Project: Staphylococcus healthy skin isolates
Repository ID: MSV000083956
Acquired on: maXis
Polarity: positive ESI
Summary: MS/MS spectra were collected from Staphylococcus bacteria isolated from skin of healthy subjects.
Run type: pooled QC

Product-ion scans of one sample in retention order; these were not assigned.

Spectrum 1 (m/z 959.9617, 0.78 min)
high	957.996 / 959.967
mid	273.943 / 589.089 / 714.972 / 798.548 / 957.839 / 957.911 / 957.945
low	568.960

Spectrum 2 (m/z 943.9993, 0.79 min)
high	943.995
mid	424.441 / 432.927 / 545.949 / 603.284 / 638.805 / 655.965 / 677.934 / 814.499 / 913.161

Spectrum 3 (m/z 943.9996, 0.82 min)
high	943.997
mid	176.053 / 250.893 / 432.864 / 542.955 / 710.929
low	656.137 / 698.638 / 827.967

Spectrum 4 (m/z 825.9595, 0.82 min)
high	825.966
mid	236.972 / 263.895 / 315.880 / 337.897 / 337.938 / 449.925 / 469.925 / 553.946 / 693.979

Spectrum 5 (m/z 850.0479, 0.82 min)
high	808.000 / 850.047
mid	229.919 / 246.926 / 340.937 / 431.952 / 496.957 / 585.959 / 635.975 / 675.975

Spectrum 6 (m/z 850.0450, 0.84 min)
high	808.005 / 808.998
mid	175.997 / 337.978 / 431.938 / 434.934 / 436.940 / 563.962 / 625.936 / 675.993

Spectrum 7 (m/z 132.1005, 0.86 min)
high	86.096 / 132.099

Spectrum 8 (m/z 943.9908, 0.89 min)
high	236.104 / 240.848 / 246.834 / 248.910 / 413.215 / 533.893 / 620.011 / 661.056 / 718.672 / 840.669

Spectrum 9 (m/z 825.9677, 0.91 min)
high	693.961 / 825.965
mid	228.909 / 263.909 / 449.920 / 469.907 / 581.932 / 695.946 / 791.982 / 822.010

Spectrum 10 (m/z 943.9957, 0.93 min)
high	943.991
mid	306.857 / 435.054 / 482.960 / 530.836 / 585.197 / 594.689 / 734.106 / 826.782 / 844.047

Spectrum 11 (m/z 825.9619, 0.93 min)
high	825.963
mid	243.891 / 245.895 / 263.894 / 265.879 / 265.901 / 337.906 / 339.889 / 580.871 / 693.942

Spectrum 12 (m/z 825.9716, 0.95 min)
high	825.969
mid	162.964 / 233.122 / 245.895 / 263.899 / 266.880 / 305.992 / 331.976 / 355.912 / 469.930

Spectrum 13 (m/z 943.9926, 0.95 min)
high	943.985
mid	165.064 / 219.100 / 233.073 / 249.159 / 417.033 / 451.712 / 572.647 / 734.933 / 929.036

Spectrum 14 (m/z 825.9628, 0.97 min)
high	693.953 / 825.952
mid	159.045 / 175.965 / 233.086 / 233.126 / 243.911 / 377.885 / 518.949 / 581.897

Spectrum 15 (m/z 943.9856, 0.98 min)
high	943.981
mid	415.234 / 520.941 / 528.703 / 618.910 / 657.920 / 764.053 / 826.969 / 901.836 / 940.944

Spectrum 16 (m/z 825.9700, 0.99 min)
high	825.967
mid	245.893 / 263.902 / 265.901 / 268.880 / 321.936 / 396.850 / 427.899 / 693.949 / 695.950

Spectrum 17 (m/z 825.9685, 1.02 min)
high	825.975
mid	245.894 / 263.897 / 264.876 / 391.928 / 429.886 / 467.920 / 581.937 / 711.947 / 783.979

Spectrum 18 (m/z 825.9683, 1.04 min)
high	825.966
mid	232.926 / 245.863 / 245.891 / 266.873 / 411.944 / 579.921 / 693.965 / 695.921 / 695.955

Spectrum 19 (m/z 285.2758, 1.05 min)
high	285.277
mid	211.143

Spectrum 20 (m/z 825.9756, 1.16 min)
high	469.919 / 825.973
mid	228.878 / 265.903 / 337.898 / 357.900 / 456.958 / 467.914 / 581.893 / 693.941

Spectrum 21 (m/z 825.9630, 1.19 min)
high	245.892 / 825.968
mid	219.093 / 256.922 / 295.909 / 337.910 / 355.895 / 582.928 / 584.927 / 695.936

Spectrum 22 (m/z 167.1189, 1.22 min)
high	125.987 / 139.084 / 143.037 / 143.957 / 143.991 / 167.117
mid	84.960 / 120.084 / 162.013

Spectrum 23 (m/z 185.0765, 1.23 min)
high	95.001 / 102.949 / 123.084 / 139.985 / 143.995 / 148.962 / 160.971 / 162.008 / 163.117 / 185.080

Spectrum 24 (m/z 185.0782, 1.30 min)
high	185.079
mid	99.968 / 162.015 / 163.118

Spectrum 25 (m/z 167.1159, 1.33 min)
high	102.971 / 105.076 / 125.989 / 143.997
mid	162.002

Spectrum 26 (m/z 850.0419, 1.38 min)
high	807.997 / 808.996 / 850.042
mid	152.986 / 165.065 / 224.107 / 436.944 / 635.969 / 675.986 / 807.880

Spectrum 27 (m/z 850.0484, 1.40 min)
high	675.986 / 693.974 / 807.982 / 808.995 / 850.042
mid	256.965 / 317.026 / 442.799 / 543.963 / 674.001

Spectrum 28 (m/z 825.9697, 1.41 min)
high	151.924 / 180.909 / 337.894 / 447.088 / 631.019 / 693.951 / 825.982
mid	245.880 / 405.902 / 581.876

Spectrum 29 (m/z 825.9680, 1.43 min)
high	245.893 / 693.945 / 825.959
mid	167.914 / 227.927 / 337.899 / 449.910 / 568.218 / 581.931 / 581.955

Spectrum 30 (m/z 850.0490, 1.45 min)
high	808.002 / 850.040
mid	212.923 / 245.928 / 292.849 / 319.936 / 337.949 / 696.019 / 807.911 / 809.011

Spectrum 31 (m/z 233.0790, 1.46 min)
high	233.078
mid	97.066 / 163.071 / 169.105 / 182.101 / 217.096 / 218.961 / 225.041 / 229.941

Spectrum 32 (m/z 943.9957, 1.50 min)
high	943.994
mid	293.207 / 434.242 / 506.673 / 580.882 / 622.027 / 697.280 / 767.832 / 809.987 / 921.593

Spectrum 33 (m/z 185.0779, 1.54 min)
high	163.964 / 166.085 / 180.989 / 181.005 / 181.950

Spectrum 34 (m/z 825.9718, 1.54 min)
high	245.900 / 825.978
mid	288.936 / 321.940 / 386.941 / 533.934 / 580.953 / 695.955 / 812.876 / 822.987

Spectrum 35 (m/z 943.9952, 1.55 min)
high	480.483 / 944.002
mid	219.105 / 362.874 / 392.910 / 441.967 / 488.872 / 539.368 / 825.950 / 940.645

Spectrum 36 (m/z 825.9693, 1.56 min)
high	825.962
mid	225.869 / 262.884 / 337.914 / 357.874 / 469.913 / 470.896 / 602.912 / 693.892 / 693.940

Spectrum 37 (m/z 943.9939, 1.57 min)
high	944.000
mid	233.082 / 294.067 / 384.735 / 404.924 / 565.942 / 590.764 / 762.823 / 789.936 / 941.013

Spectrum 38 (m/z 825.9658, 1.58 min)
high	825.970
mid	228.916 / 287.896 / 293.888 / 337.896 / 339.884 / 469.902 / 581.928 / 582.915 / 693.966

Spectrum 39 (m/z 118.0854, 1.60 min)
high	118.087
mid	118.059 / 118.067

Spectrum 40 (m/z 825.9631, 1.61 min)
high	825.969
mid	235.826 / 245.880 / 265.899 / 266.869 / 389.867 / 419.985 / 581.917 / 693.931 / 694.965

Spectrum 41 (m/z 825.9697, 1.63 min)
high	355.898 / 693.939 / 825.961
mid	230.936 / 245.896 / 266.876 / 339.892 / 414.898 / 415.222 / 451.895

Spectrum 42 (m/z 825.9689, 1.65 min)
high	229.924 / 263.906 / 266.871 / 328.945 / 357.909 / 449.911 / 469.918 / 581.931 / 693.951 / 695.958

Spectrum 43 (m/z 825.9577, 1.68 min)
high	693.965 / 825.970
mid	253.933 / 337.896 / 347.961 / 357.908 / 358.876 / 449.911 / 469.907 / 581.919

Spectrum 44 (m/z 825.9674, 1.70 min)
high	825.961
mid	185.081 / 228.916 / 254.965 / 258.962 / 267.118 / 315.931 / 329.979 / 330.817 / 471.914

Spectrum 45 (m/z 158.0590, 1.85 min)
high	158.060
mid	90.974 / 98.982 / 124.979 / 125.001 / 131.067
low	127.001

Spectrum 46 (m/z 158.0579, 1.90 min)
high	130.068 / 158.059
mid	86.098 / 125.005
low	97.060

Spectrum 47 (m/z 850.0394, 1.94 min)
high	675.987 / 808.006 / 809.017 / 850.037
mid	120.060 / 124.033 / 319.934 / 524.604 / 563.965 / 807.920

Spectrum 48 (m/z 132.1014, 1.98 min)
high	86.086 / 86.098 / 132.099
mid	87.101

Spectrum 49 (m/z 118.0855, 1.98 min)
high	118.086
mid	117.961 / 118.121

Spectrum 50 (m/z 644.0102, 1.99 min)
high	197.125 / 434.262 / 644.019
mid	248.811 / 416.128 / 446.380 / 485.491 / 614.571

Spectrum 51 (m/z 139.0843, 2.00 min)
high	139.086
mid	92.035 / 96.064 / 109.066 / 109.076 / 121.073 / 122.081 / 124.061

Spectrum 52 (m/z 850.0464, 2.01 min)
high	808.001 / 850.048
mid	348.971 / 560.695 / 563.967 / 656.003 / 675.948 / 675.981 / 807.940 / 808.995

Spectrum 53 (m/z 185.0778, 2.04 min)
high	169.089 / 185.076
mid	102.960 / 140.091

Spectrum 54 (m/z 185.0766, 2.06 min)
high	86.058 / 167.072 / 180.021 / 185.080
mid	179.988 / 181.004

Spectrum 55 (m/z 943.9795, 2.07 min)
high	943.990
mid	186.079 / 213.988 / 350.984 / 538.332 / 538.930 / 561.868 / 566.838 / 596.665 / 678.003

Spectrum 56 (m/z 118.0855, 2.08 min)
high	118.085
low	118.446

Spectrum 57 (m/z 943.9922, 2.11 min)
high	943.998
mid	229.928 / 233.080 / 294.840 / 327.822 / 449.367 / 458.726 / 468.760 / 473.922 / 550.469

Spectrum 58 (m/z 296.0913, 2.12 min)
high	296.089
mid	83.018 / 197.138 / 236.071 / 240.067 / 257.229 / 268.064 / 269.056
low	191.919 / 275.275

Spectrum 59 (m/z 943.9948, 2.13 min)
high	943.996
mid	197.124 / 405.998 / 452.428 / 480.991 / 492.915 / 621.893 / 678.986 / 745.094 / 866.637

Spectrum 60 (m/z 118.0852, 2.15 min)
high	118.087
low	92.080
